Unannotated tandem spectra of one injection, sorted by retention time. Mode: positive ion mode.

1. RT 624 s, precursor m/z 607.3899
(495.2605, 1000)
(551.3222, 518)
(607.3870, 517)
(383.1332, 245)
(439.1951, 237)
(327.0753, 107)
(439.1786, 100)
(589.4974, 58)
(572.4724, 42)
(95.0865, 23)
(116.9728, 21)

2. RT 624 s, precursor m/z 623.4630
(623.4554, 1000)
(551.3246, 713)
(495.2739, 549)
(607.3804, 425)
(495.2577, 396)
(439.1938, 349)
(605.4508, 284)
(383.1430, 258)
(327.0673, 208)
(607.3995, 199)
(211.0928, 183)
(395.3694, 148)
(383.1231, 135)
(551.3702, 108)

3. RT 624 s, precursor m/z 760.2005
(665.5936, 1000)
(701.6174, 887)
(384.3236, 314)
(401.3534, 265)
(683.6063, 263)
(754.5306, 192)
(355.0729, 162)
(371.1164, 77)
(371.0976, 67)
(341.0143, 62)
(754.5017, 61)
(355.2937, 48)
(429.0914, 46)
(754.5646, 39)

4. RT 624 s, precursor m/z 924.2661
(355.0702, 1000)
(371.1004, 861)
(445.1186, 663)
(429.0860, 655)
(341.0153, 579)
(889.2153, 421)
(281.0520, 284)
(889.6573, 224)
(889.2577, 168)
(297.0833, 162)
(371.1226, 156)
(223.0657, 155)
(221.0866, 126)
(415.0356, 86)

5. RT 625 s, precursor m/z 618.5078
(395.3647, 1000)
(95.0863, 45)
(185.1404, 45)
(187.1512, 39)
(600.4754, 38)
(433.3360, 33)
(600.5031, 31)
(159.1166, 30)
(396.3742, 26)
(411.3587, 25)
(111.0421, 25)
(145.1008, 23)
(201.1137, 22)
(85.0994, 22)

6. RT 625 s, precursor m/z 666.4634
(648.6444, 1000)
(607.3825, 219)
(385.3280, 140)
(383.4019, 128)
(648.5891, 124)
(381.3830, 113)
(384.4005, 110)
(402.3577, 104)
(100.1123, 69)
(384.3240, 68)
(607.4103, 67)
(631.5147, 58)
(382.3855, 56)
(551.3275, 54)

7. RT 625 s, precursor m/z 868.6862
(386.3425, 1000)
(384.3282, 647)
(385.3372, 364)
(868.6817, 252)
(667.5979, 251)
(355.2976, 142)
(401.3626, 132)
(356.2991, 129)
(833.6266, 113)
(833.6655, 106)
(105.0707, 70)
(402.3609, 54)
(131.0824, 53)
(367.2996, 52)

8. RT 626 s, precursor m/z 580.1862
(281.0487, 1000)
(562.5154, 527)
(503.1022, 499)
(223.0641, 229)
(401.0031, 154)
(147.0688, 149)
(503.1331, 138)
(381.2886, 120)
(248.9855, 97)
(395.3086, 91)
(562.4875, 73)
(544.5042, 72)
(83.0866, 70)
(119.0868, 50)

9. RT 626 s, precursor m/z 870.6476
(870.6512, 1000)
(799.6094, 466)
(852.6836, 214)
(816.6135, 209)
(852.6155, 161)
(835.5939, 159)
(735.5316, 149)
(835.5470, 106)
(475.3139, 80)
(349.2194, 68)
(425.3277, 38)

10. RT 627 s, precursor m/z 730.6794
(667.6084, 1000)
(386.3412, 477)
(685.6188, 373)
(384.3246, 279)
(401.3514, 198)
(403.3675, 174)
(730.6749, 146)
(105.0700, 38)
(355.2986, 31)
(668.6134, 30)

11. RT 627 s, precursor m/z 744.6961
(667.6106, 1000)
(386.3395, 353)
(685.6226, 313)
(401.3511, 194)
(403.3679, 172)
(384.3243, 151)
(744.6907, 127)
(355.3017, 28)
(105.0703, 25)

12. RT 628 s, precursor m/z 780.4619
(195.0375, 1000)
(418.2501, 367)
(780.4659, 337)
(474.3065, 287)
(306.1218, 177)
(745.5854, 168)
(250.0653, 160)
(645.6223, 107)
(362.1692, 107)
(381.3838, 104)
(116.9694, 100)
(362.1856, 96)
(681.6567, 88)
(681.6260, 81)

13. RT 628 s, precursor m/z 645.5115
(586.4360, 1000)
(474.3120, 587)
(530.3762, 540)
(645.5182, 152)
(418.2497, 148)
(362.2003, 74)
(627.5217, 33)
(587.4371, 32)
(418.2941, 22)

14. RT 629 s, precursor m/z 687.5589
(669.6172, 1000)
(387.3438, 276)
(388.3489, 208)
(386.3375, 195)
(403.3595, 132)
(404.3704, 129)
(385.3313, 116)
(402.3570, 107)
(381.3837, 90)
(383.4005, 86)
(405.3719, 65)
(384.3281, 65)
(401.3543, 53)
(105.0708, 48)

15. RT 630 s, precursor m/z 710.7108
(647.6378, 1000)
(665.6503, 607)
(383.3984, 220)
(381.3811, 201)
(366.3728, 61)
(364.3561, 49)
(100.1120, 44)

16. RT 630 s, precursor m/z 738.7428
(647.6384, 1000)
(665.6493, 645)
(383.4009, 105)
(381.3797, 85)
(74.0993, 57)
(738.7452, 46)
(720.6287, 43)
(276.2642, 36)
(648.6360, 28)
(482.4561, 22)
(665.7200, 21)
(510.4555, 20)

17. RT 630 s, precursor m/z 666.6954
(648.6444, 1000)
(382.3855, 168)
(384.4015, 162)
(383.3990, 121)
(381.3827, 105)
(100.1127, 59)
(367.3757, 42)
(365.3596, 41)
(364.3565, 37)
(366.3723, 35)

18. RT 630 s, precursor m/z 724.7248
(647.6429, 1000)
(665.6548, 704)
(383.3997, 179)
(381.3835, 168)
(366.3754, 43)
(648.6451, 38)
(100.1125, 38)
(364.3559, 37)
(382.3881, 22)

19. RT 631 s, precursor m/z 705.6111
(670.6184, 1000)
(688.6273, 387)
(387.3412, 264)
(386.3309, 170)
(388.3498, 150)
(403.3599, 130)
(669.5924, 101)
(405.3730, 84)
(385.3259, 70)
(389.3517, 66)
(402.3547, 60)
(404.3575, 58)
(384.3222, 54)
(406.3772, 45)

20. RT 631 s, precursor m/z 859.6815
(647.6391, 1000)
(665.6509, 987)
(859.6785, 293)
(195.0356, 224)
(383.3955, 79)
(381.3835, 75)
(276.2721, 37)
(366.3711, 37)
(614.4083, 33)
(708.5248, 28)
(841.7235, 27)
(666.6672, 24)
(806.5955, 22)
(697.5818, 21)

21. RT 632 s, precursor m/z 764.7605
(647.6391, 1000)
(665.6419, 934)
(748.5167, 305)
(748.5453, 227)
(647.6897, 154)
(648.6504, 132)
(705.6059, 92)
(381.3902, 84)
(665.6797, 81)
(100.1128, 69)
(707.5948, 46)
(366.3673, 44)
(402.3515, 35)
(383.3926, 34)

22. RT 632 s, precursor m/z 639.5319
(621.5776, 1000)
(621.6304, 600)
(621.5970, 400)
(147.1206, 389)
(79.0581, 285)
(95.0854, 235)
(622.4125, 200)
(603.5608, 197)
(109.1024, 168)

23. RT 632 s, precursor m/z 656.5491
(337.2701, 1000)
(639.4991, 227)
(335.2556, 217)
(620.5516, 212)
(638.5859, 191)
(359.2625, 179)
(639.5807, 144)
(603.5541, 140)
(95.0845, 92)
(135.1186, 72)
(147.1145, 69)
(93.0692, 64)
(269.2299, 62)
(263.2410, 61)

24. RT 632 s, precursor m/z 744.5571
(667.6099, 1000)
(685.6189, 390)
(386.3407, 291)
(384.3244, 195)
(403.3664, 166)
(401.3527, 112)
(547.4708, 90)
(744.5601, 81)
(311.2572, 78)
(550.5207, 24)
(568.5275, 21)

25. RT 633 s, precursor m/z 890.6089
(872.6072, 1000)
(548.4977, 637)
(368.3139, 326)
(710.5579, 204)
(548.5168, 199)
(710.5352, 181)
(276.2699, 113)
(259.2271, 109)
(530.4824, 78)
(530.5051, 78)
(530.5247, 78)
(873.7239, 50)

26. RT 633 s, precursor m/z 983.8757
(983.8691, 1000)
(665.5942, 851)
(965.8549, 350)
(384.3259, 179)
(401.3505, 170)
(947.8738, 132)
(966.8557, 81)
(683.6232, 68)
(965.9261, 48)
(683.5928, 37)
(965.8093, 37)
(666.5903, 31)
(647.6060, 24)
(890.6514, 21)

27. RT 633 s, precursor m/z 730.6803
(667.6128, 1000)
(685.6231, 428)
(723.5968, 313)
(386.3426, 299)
(384.3278, 194)
(403.3669, 167)
(401.3491, 144)
(730.6725, 94)
(355.2979, 33)
(695.6461, 25)

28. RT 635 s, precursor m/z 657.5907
(639.5756, 1000)
(358.3050, 601)
(384.3256, 371)
(657.5949, 307)
(401.3461, 281)
(375.3328, 257)
(640.5872, 132)
(105.0695, 85)
(319.2158, 80)
(117.0705, 45)
(95.0868, 36)
(131.0875, 30)
(355.2990, 29)
(81.0693, 28)

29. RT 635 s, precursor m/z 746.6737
(665.5966, 1000)
(701.6183, 439)
(384.3260, 428)
(401.3521, 304)
(683.6032, 226)
(669.6143, 106)
(355.2960, 52)
(402.3347, 45)
(666.5943, 43)
(367.2962, 38)
(668.6161, 33)
(702.6146, 28)
(693.6586, 27)
(387.3403, 27)

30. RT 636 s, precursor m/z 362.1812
(345.1508, 1000)
(155.0699, 279)
(173.0786, 241)
(217.1072, 184)
(111.0470, 166)
(345.1732, 93)
(101.0621, 67)
(83.0504, 45)
(55.0557, 37)
(81.0561, 30)
(45.0396, 22)

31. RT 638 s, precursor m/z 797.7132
(399.3624, 1000)
(381.3856, 141)
(645.6262, 130)
(797.7214, 50)
(381.3660, 32)
(618.5273, 21)
(400.3662, 21)
(364.3544, 20)

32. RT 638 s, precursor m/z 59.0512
(43.0208, 1000)
(42.0135, 155)
(59.0494, 94)
(41.0454, 59)
(53.0021, 33)
(44.0273, 21)

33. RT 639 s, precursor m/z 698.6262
(680.6140, 1000)
(698.6333, 452)
(662.6282, 261)
(282.2811, 140)
(680.5629, 104)
(353.3466, 102)
(644.6035, 97)
(300.2886, 91)
(662.5894, 84)
(663.5635, 65)
(264.2636, 50)
(680.5225, 48)
(563.4491, 43)
(422.3660, 37)

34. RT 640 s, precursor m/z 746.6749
(665.5961, 1000)
(701.6169, 535)
(384.3258, 430)
(401.3509, 332)
(683.6072, 216)
(355.2907, 52)
(367.2973, 33)
(355.3077, 31)
(669.6196, 31)
(686.6331, 25)
(105.0688, 22)
(117.0700, 22)
(693.6266, 21)
(402.3636, 20)

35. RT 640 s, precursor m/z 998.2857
(998.2883, 1000)
(371.1018, 523)
(429.0863, 517)
(355.0708, 502)
(445.1143, 300)
(281.0498, 242)
(341.0191, 220)
(963.2536, 166)
(384.3304, 158)
(665.5933, 130)
(981.8369, 128)
(401.3458, 121)
(415.0368, 119)
(503.1045, 114)

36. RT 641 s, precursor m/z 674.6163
(639.5716, 1000)
(358.3128, 547)
(384.3239, 309)
(657.5951, 244)
(375.3376, 188)
(401.3523, 178)
(494.4873, 90)
(105.0692, 77)
(638.5997, 62)
(533.4813, 28)
(401.3777, 24)
(657.6268, 21)

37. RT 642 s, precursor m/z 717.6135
(665.5937, 1000)
(401.3522, 645)
(701.6229, 562)
(384.3262, 559)
(682.6367, 400)
(682.6107, 326)
(640.5884, 286)
(681.5854, 251)
(537.5095, 250)
(717.6178, 236)
(699.5831, 210)
(663.5725, 205)
(385.3251, 184)
(700.6554, 150)

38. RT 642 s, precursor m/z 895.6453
(895.6524, 1000)
(195.0363, 669)
(665.5964, 425)
(701.6261, 251)
(679.6047, 198)
(683.6140, 182)
(679.5660, 165)
(381.3878, 124)
(701.5907, 101)
(437.2836, 80)
(571.5582, 61)
(384.3242, 25)
(116.9674, 21)

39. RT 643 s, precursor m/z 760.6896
(665.5986, 1000)
(750.5508, 609)
(701.6179, 549)
(401.3510, 298)
(384.3256, 281)
(683.6151, 213)
(760.6945, 101)
(588.4757, 34)
(702.6331, 34)
(697.6603, 34)
(666.6216, 29)
(355.2982, 25)
(395.3696, 23)
(661.5533, 22)

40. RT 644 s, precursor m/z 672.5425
(241.2187, 1000)
(269.2556, 891)
(655.5706, 887)
(636.6060, 875)
(654.6059, 570)
(587.4876, 480)
(145.0699, 447)
(399.2962, 396)
(654.5024, 380)
(133.0661, 257)
(637.5169, 250)
(80.0530, 177)
(107.0493, 102)
(105.0677, 76)

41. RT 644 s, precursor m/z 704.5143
(669.6184, 1000)
(668.6118, 354)
(385.3271, 188)
(387.3453, 187)
(388.3486, 184)
(687.6118, 182)
(386.3334, 146)
(687.6430, 145)
(404.3641, 133)
(704.5205, 118)
(403.3589, 117)
(402.3582, 108)
(549.4871, 97)
(686.6114, 70)

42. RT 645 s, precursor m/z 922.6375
(387.2744, 1000)
(369.2637, 591)
(922.6277, 588)
(725.5624, 542)
(707.5429, 212)
(743.5726, 207)
(751.5562, 167)
(598.5489, 139)
(447.3082, 137)
(707.5660, 121)
(339.2835, 119)
(359.2997, 101)
(869.6740, 101)
(905.7399, 91)

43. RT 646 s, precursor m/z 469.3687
(203.0663, 1000)
(217.0847, 376)
(203.0861, 273)
(89.0599, 120)

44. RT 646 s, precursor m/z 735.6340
(735.6365, 1000)
(536.4961, 209)
(718.5908, 200)
(700.6094, 96)
(518.5088, 94)
(384.3148, 71)
(282.2725, 61)
(717.5530, 55)
(682.5850, 54)
(664.5850, 53)
(718.6082, 42)
(718.6335, 42)
(184.0751, 32)
(718.4783, 14)

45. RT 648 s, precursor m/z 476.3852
(435.3647, 1000)
(109.0659, 354)
(97.0646, 293)
(123.0846, 81)
(95.0873, 71)
(107.0854, 56)
(403.2563, 55)
(195.0325, 51)
(67.0561, 45)
(109.0978, 38)
(81.0737, 33)
(129.0738, 31)
(119.0909, 30)
(93.0687, 26)

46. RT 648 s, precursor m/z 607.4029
(195.0371, 1000)
(116.9674, 573)
(262.2505, 518)
(607.4072, 328)
(195.0539, 223)
(81.0737, 180)
(335.2449, 146)
(147.0819, 32)

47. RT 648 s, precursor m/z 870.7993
(413.3781, 1000)
(458.4310, 273)
(413.4095, 113)
(395.3752, 48)
(825.6599, 40)
(97.0648, 27)
(297.2450, 24)
(395.3564, 21)

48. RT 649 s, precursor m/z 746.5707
(665.5936, 1000)
(701.6119, 416)
(384.3238, 272)
(401.3486, 229)
(683.6069, 180)
(746.5726, 137)
(184.0741, 64)
(299.2643, 56)
(669.6290, 52)
(693.6207, 48)
(549.4750, 42)
(325.2791, 36)
(711.6024, 24)
(355.3008, 22)

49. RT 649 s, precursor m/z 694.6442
(413.3772, 1000)
(676.6547, 187)
(676.6305, 86)
(109.0650, 85)
(676.6859, 66)
(551.3448, 64)
(607.3849, 57)
(659.6203, 50)
(410.4228, 47)
(658.5760, 40)
(414.3753, 40)
(663.4501, 35)
(97.0676, 34)
(383.4035, 30)

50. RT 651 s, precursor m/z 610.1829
(355.0701, 1000)
(610.1835, 520)
(281.0523, 376)
(267.0005, 374)
(221.0848, 345)
(400.9857, 184)
(147.0664, 110)
(73.0487, 110)
(415.0365, 101)
(326.9676, 75)
(356.0717, 58)
(489.0522, 48)
(371.1026, 47)
(577.1171, 40)

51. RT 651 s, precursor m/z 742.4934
(80.0511, 1000)
(663.4547, 798)
(742.4920, 761)
(607.3899, 396)
(551.3271, 319)
(495.2660, 261)
(439.2007, 72)

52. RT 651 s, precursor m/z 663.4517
(551.3213, 1000)
(495.2604, 988)
(607.3832, 775)
(663.4450, 593)
(439.1985, 426)
(496.2684, 302)
(383.1369, 223)
(552.3264, 189)
(608.3865, 127)
(327.0770, 100)
(440.2058, 24)

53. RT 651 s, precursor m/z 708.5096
(663.4509, 1000)
(708.5092, 620)
(607.3881, 555)
(551.3250, 469)
(495.2618, 423)
(685.4316, 177)
(439.2031, 74)
(664.4503, 37)
(383.1385, 21)

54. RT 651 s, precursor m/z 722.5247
(722.5286, 1000)
(663.4518, 818)
(607.3893, 507)
(495.2626, 395)
(551.3288, 337)
(439.2035, 106)
(60.0825, 49)
(383.1436, 28)
(664.4547, 22)

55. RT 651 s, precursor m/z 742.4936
(80.0512, 1000)
(663.4536, 721)
(742.4936, 681)
(607.3915, 422)
(495.2651, 300)
(551.3293, 272)
(439.2057, 67)
(383.1418, 21)

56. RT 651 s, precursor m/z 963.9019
(963.8989, 1000)
(645.6271, 635)
(945.8903, 193)
(663.6400, 175)
(381.3814, 71)
(927.8808, 57)
(495.2634, 39)
(551.3426, 31)
(364.3591, 20)
(439.2013, 14)

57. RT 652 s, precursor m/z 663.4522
(551.3227, 1000)
(495.2610, 932)
(607.3845, 788)
(663.4459, 550)
(439.1994, 421)
(552.3237, 225)
(383.1382, 211)
(496.2662, 100)
(327.0768, 98)
(608.3939, 41)
(551.3694, 21)

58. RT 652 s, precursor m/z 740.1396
(495.2654, 1000)
(439.2050, 693)
(551.3295, 495)
(383.1415, 273)
(607.3831, 135)
(327.0746, 124)
(663.4550, 73)
(722.5562, 62)
(607.4084, 50)
(307.1053, 43)
(493.7000, 29)
(262.2575, 24)

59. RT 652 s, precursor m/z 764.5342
(102.1282, 1000)
(663.4511, 372)
(607.3838, 196)
(495.2603, 180)
(551.3277, 143)
(102.0927, 25)
(439.2032, 25)

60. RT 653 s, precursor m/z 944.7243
(663.4473, 1000)
(607.3939, 289)
(551.3305, 240)
(495.2652, 121)
(944.7249, 47)
(664.4666, 36)
(665.4783, 29)
(439.2058, 28)
(764.5665, 27)
(664.4276, 27)
(102.1289, 23)

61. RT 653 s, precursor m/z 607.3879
(495.2604, 1000)
(607.3848, 519)
(551.3163, 476)
(439.1981, 260)
(383.1408, 245)
(327.0747, 206)
(439.2145, 35)

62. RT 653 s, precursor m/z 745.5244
(80.0506, 1000)
(666.4606, 804)
(685.4236, 446)
(81.0532, 379)
(610.3907, 320)
(665.4574, 281)
(553.3362, 272)
(609.3897, 268)
(687.4461, 186)
(497.2688, 173)
(496.2722, 162)
(685.4720, 136)
(439.1932, 109)
(441.2147, 98)

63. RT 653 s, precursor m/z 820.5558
(158.1540, 1000)
(686.4246, 581)
(663.4653, 499)
(158.0959, 400)
(122.0977, 381)
(607.3850, 319)
(663.4428, 286)
(685.4397, 218)
(495.2754, 144)
(495.2602, 103)
(749.4921, 101)
(439.2067, 97)
(686.4757, 73)
(551.3126, 65)

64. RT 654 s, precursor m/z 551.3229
(495.2593, 1000)
(439.1990, 638)
(551.3214, 550)
(327.0672, 279)
(383.1348, 242)
(383.1524, 104)
(327.0866, 48)
(57.0723, 20)

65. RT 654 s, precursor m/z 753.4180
(685.4363, 1000)
(664.4513, 292)
(608.3913, 154)
(665.4636, 122)
(414.3603, 119)
(495.2832, 104)
(685.4769, 72)
(496.2653, 61)
(663.4469, 60)
(414.3949, 47)
(90.0943, 43)
(607.3968, 39)
(753.4167, 32)
(552.3394, 32)

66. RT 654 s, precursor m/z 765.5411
(102.1282, 1000)
(664.4608, 423)
(103.1318, 162)
(496.2687, 87)
(608.3982, 83)
(663.4336, 74)
(552.3302, 64)
(495.2615, 63)
(608.3777, 55)
(664.5023, 38)
(102.0926, 33)
(607.3972, 26)

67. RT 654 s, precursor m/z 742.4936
(80.0506, 1000)
(663.4509, 748)
(742.4924, 562)
(607.3889, 458)
(551.3278, 331)
(495.2647, 286)
(439.2027, 82)
(664.4568, 33)

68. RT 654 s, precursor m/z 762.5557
(762.5530, 1000)
(495.2643, 564)
(551.3250, 377)
(100.1122, 323)
(663.4454, 254)
(607.3849, 149)
(439.2028, 130)
(80.0513, 111)
(383.1397, 105)
(607.4091, 42)
(686.4429, 25)
(667.6193, 25)
(439.2200, 24)
(745.3788, 24)

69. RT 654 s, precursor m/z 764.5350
(102.1279, 1000)
(551.3287, 113)
(607.3898, 99)
(495.2614, 95)
(663.4634, 87)
(663.4409, 70)
(664.4724, 31)
(102.0951, 31)
(439.2005, 26)
(607.3576, 21)

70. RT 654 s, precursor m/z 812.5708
(150.1271, 1000)
(495.2631, 230)
(102.1302, 145)
(632.5602, 93)
(663.4533, 76)
(535.4813, 69)
(650.5839, 57)
(551.3395, 52)
(607.3898, 36)
(148.1056, 27)

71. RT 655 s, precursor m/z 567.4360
(567.4373, 1000)
(549.5085, 251)
(301.1417, 223)
(531.4929, 101)
(277.2697, 101)
(276.2699, 63)
(405.3424, 34)
(531.5171, 32)
(369.3268, 24)
(264.2685, 22)
(259.2423, 22)
(260.2430, 19)
(272.2592, 18)
(423.3533, 16)

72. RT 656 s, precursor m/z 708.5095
(663.4514, 1000)
(607.3903, 610)
(708.5093, 516)
(495.2667, 509)
(551.3280, 509)
(439.2025, 140)
(383.1442, 37)
(664.4528, 29)

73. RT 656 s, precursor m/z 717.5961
(495.2590, 1000)
(665.5927, 599)
(384.3198, 382)
(551.3245, 372)
(708.6188, 283)
(439.1990, 280)
(401.3585, 250)
(701.6066, 241)
(717.6045, 235)
(663.5824, 197)
(699.5945, 168)
(682.6056, 146)
(681.5815, 146)
(664.5887, 139)

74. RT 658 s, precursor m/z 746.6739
(665.5934, 1000)
(701.6142, 533)
(384.3249, 423)
(401.3531, 408)
(683.6061, 186)
(355.3043, 60)
(184.0723, 34)
(669.6158, 33)
(549.4843, 30)
(683.5699, 28)
(666.6072, 27)
(105.0691, 22)
(367.2975, 20)

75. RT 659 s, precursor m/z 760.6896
(665.5956, 1000)
(701.6144, 558)
(401.3512, 334)
(384.3248, 316)
(683.6028, 254)
(760.6801, 128)
(666.6025, 64)
(647.6519, 38)
(355.2977, 30)
(367.2979, 25)
(697.6433, 25)
(383.4011, 24)

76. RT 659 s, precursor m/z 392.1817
(149.0231, 1000)
(150.0267, 646)
(87.0457, 537)
(80.0521, 480)
(133.0660, 428)
(163.0770, 348)
(134.0686, 260)
(107.0519, 183)
(105.0725, 181)
(106.0728, 172)
(147.0812, 167)
(306.2270, 137)
(225.0943, 118)
(135.0768, 114)

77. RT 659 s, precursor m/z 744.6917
(667.6135, 1000)
(386.3383, 288)
(401.3552, 224)
(685.6363, 196)
(685.6067, 193)
(384.3303, 149)
(403.3717, 99)
(663.5850, 95)
(589.5242, 74)
(403.3528, 56)
(497.2799, 45)
(699.5988, 40)
(681.6350, 40)
(664.4774, 40)

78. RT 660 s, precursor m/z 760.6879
(665.5952, 1000)
(701.6169, 522)
(384.3257, 418)
(401.3504, 327)
(683.6038, 199)
(355.3046, 79)
(760.6848, 42)
(385.3220, 32)
(184.0733, 25)
(702.6250, 23)

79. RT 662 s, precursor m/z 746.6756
(665.5959, 1000)
(701.6144, 583)
(549.4877, 392)
(401.3549, 351)
(384.3268, 342)
(285.2418, 256)
(339.2877, 237)
(683.6111, 228)
(355.2990, 39)
(567.4947, 39)
(702.6221, 26)
(386.3413, 24)
(669.6266, 23)
(367.3063, 22)

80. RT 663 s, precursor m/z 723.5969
(723.5961, 1000)

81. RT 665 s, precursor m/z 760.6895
(665.5960, 1000)
(723.6002, 715)
(701.6104, 581)
(384.3253, 373)
(401.3516, 337)
(683.6086, 173)
(760.6959, 111)
(184.0729, 37)
(666.6227, 29)
(367.3001, 25)
(683.5572, 20)

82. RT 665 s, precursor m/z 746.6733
(665.5955, 1000)
(701.6173, 491)
(384.3248, 384)
(401.3524, 303)
(683.6078, 195)
(746.6821, 65)
(549.4865, 60)
(285.2412, 43)
(355.3009, 40)
(339.2883, 36)
(669.6189, 33)
(666.5860, 32)
(729.6542, 27)
(386.3377, 21)

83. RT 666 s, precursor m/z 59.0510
(43.0205, 1000)
(42.0123, 150)
(41.0449, 78)
(59.0496, 38)

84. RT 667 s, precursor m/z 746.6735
(665.5923, 1000)
(701.6183, 558)
(723.5994, 409)
(384.3241, 333)
(401.3501, 272)
(683.6054, 202)
(746.6689, 153)
(355.2941, 36)
(367.3095, 30)
(666.5892, 26)
(702.6198, 22)
(724.6157, 21)

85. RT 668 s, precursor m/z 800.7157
(701.6215, 1000)
(665.5821, 904)
(800.7256, 677)
(665.6129, 503)
(683.6230, 376)
(401.3531, 322)
(523.4709, 299)
(683.5801, 271)
(384.3173, 161)
(384.3393, 120)
(782.6185, 49)
(765.5870, 48)
(116.1024, 38)
(100.1118, 35)

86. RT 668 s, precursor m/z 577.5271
(577.5225, 1000)
(559.5106, 854)
(541.5015, 260)
(333.2912, 151)
(523.4830, 40)
(123.0561, 31)
(330.3021, 23)

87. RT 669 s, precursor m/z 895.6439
(895.6484, 1000)
(195.0347, 654)
(665.6086, 288)
(665.5818, 96)
(701.5992, 33)
(116.9648, 13)

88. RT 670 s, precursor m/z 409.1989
(409.2036, 1000)
(149.0284, 206)
(105.0658, 173)
(133.0633, 153)
(181.0790, 97)
(81.0726, 87)
(134.0681, 84)
(106.0731, 75)
(107.0468, 50)
(135.0746, 28)
(108.0523, 25)

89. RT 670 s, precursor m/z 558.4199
(540.5242, 1000)
(558.4149, 428)
(541.3925, 316)
(89.0579, 214)
(541.3783, 158)
(239.2365, 140)

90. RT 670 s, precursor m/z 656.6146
(656.6077, 1000)
(283.2628, 179)
(339.3097, 122)
(411.3025, 108)
(375.3437, 103)
(639.5784, 101)
(638.5787, 101)
(621.5647, 99)
(105.0689, 82)
(358.3028, 76)
(639.5541, 50)
(358.3236, 50)
(81.0719, 36)
(163.1526, 34)

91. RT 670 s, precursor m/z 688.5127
(688.5139, 1000)
(670.6199, 225)
(671.6472, 145)
(164.0940, 141)
(388.3441, 93)
(671.6215, 92)
(603.4717, 58)
(652.5836, 53)
(387.3406, 46)
(669.6211, 46)
(358.3101, 45)
(402.3603, 35)
(386.3331, 35)
(384.3080, 35)

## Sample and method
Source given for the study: unidentified soil organisms
MS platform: TripleTOF 5600
Run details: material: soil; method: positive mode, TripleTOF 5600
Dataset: Nitrogen deposition soil samples
Tags: untargeted soil metabolomics
